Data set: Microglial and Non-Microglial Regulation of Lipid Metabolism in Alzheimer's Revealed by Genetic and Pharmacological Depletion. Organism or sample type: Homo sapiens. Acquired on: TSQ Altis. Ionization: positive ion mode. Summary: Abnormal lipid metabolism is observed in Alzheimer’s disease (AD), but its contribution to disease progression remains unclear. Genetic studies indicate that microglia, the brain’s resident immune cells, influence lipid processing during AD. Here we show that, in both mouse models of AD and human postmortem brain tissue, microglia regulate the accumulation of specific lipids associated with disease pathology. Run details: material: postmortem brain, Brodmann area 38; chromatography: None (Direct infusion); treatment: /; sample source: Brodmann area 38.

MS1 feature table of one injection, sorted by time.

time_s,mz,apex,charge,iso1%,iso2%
320,806.6,6.3e5,-,-,-
320,731.2,3.7e5,-,-,-
320,749.3,3.6e5,1,73,-
320,832.9,3.5e5,-,-,-
320,699.1,3.4e5,-,-,-
320,632.9,2.9e5,-,-,-
321,625.4,4.8e5,-,-,-
321,700.2,3.9e5,-,-,-
321,691.6,3.5e5,-,-,-
321,892.6,3.1e5,-,-,-
322,857.2,4.0e5,1,73,-
322,943.7,3.4e5,-,-,-
322,949.3,3.0e5,-,-,-
323,662.0,4.2e5,-,-,-
323,733.6,4.1e5,-,-,-
323,601.0,3.4e5,-,-,-
323,728.9,3.0e5,-,-,-
323,902.5,2.8e5,-,-,-
324,914.8,4.6e5,-,-,-
324,912.7,4.1e5,-,-,-
324,603.0,3.5e5,-,-,-
324,911.8,3.2e5,-,-,-
324,718.4,3.2e5,-,-,-
324,952.8,2.9e5,-,-,-
324,967.6,2.9e5,-,-,-
325,914.9,6.0e5,-,-,-
325,702.8,5.0e5,-,-,-
325,634.9,3.5e5,-,-,-
325,884.9,3.1e5,-,-,-
325,701.9,2.9e5,-,-,-
326,675.7,3.7e5,-,-,-
326,828.9,3.7e5,-,-,-
326,824.9,3.3e5,-,-,-
326,823.9,3.2e5,-,-,-
326,922.4,3.2e5,-,-,-
326,623.6,2.9e5,-,-,-
327,752.4,6.3e5,-,-,-
327,610.4,3.1e5,-,-,-
328,636.3,5.0e5,-,-,-
328,827.7,3.5e5,-,-,-
328,836.7,3.4e5,-,-,-
328,878.3,3.0e5,-,-,-
328,685.9,2.8e5,-,-,-
329,735.8,4.7e5,-,-,-
329,961.8,4.2e5,-,-,-
329,846.1,2.9e5,-,-,-
329,625.0,6.7e5,1,37,-
329,939.6,4.7e5,-,-,-
329,733.2,4.6e5,-,-,-
329,823.5,4.2e5,-,-,-
329,701.4,3.7e5,-,-,-
329,732.3,3.5e5,-,-,-
329,656.9,3.0e5,-,-,-
330,605.5,4.2e5,-,-,-
330,829.6,3.8e5,-,-,-
330,751.7,3.8e5,-,-,-
330,746.9,3.5e5,-,-,-
330,860.3,3.3e5,-,-,-
331,663.0,6.0e5,-,-,-
331,778.8,4.6e5,-,-,-
331,618.0,2.9e5,-,-,-
332,674.8,3.8e5,-,-,-
332,676.7,3.4e5,-,-,-
332,729.9,3.0e5,-,-,-
332,965.8,2.8e5,-,-,-
333,718.8,5.8e5,-,-,-
333,622.8,5.1e5,-,-,-
333,700.6,4.9e5,-,-,-
333,621.5,3.2e5,-,-,-
333,899.3,3.1e5,1,78,-
333,903.3,2.8e5,-,-,-
333,669.2,5.2e5,-,-,-
333,750.1,3.4e5,-,-,-
333,668.1,3.4e5,-,-,-
333,743.2,3.2e5,-,-,-
334,731.2,3.9e5,-,-,-
334,664.6,3.7e5,-,-,-
334,709.7,3.5e5,-,-,-
334,629.8,3.5e5,-,-,-
334,641.4,3.5e5,-,-,-
334,616.5,3.0e5,-,-,-
335,915.6,6.5e5,-,-,-
335,678.1,3.2e5,-,-,-
335,655.6,3.1e5,-,-,-
335,604.6,2.9e5,-,-,-
336,605.2,4.2e5,-,-,-
336,822.2,3.1e5,-,-,-
336,883.0,2.9e5,-,-,-
337,669.8,4.6e5,-,-,-
337,749.0,3.8e5,-,-,-
337,686.0,3.3e5,-,-,-
337,819.2,4.2e5,-,-,-
337,619.7,3.3e5,-,-,-
337,886.8,3.1e5,-,-,-
337,649.1,2.9e5,-,-,-
338,649.5,5.1e5,-,-,-
338,636.0,4.4e5,-,-,-
338,827.6,4.0e5,-,-,-
338,704.6,3.5e5,-,-,-
338,703.2,3.4e5,-,-,-
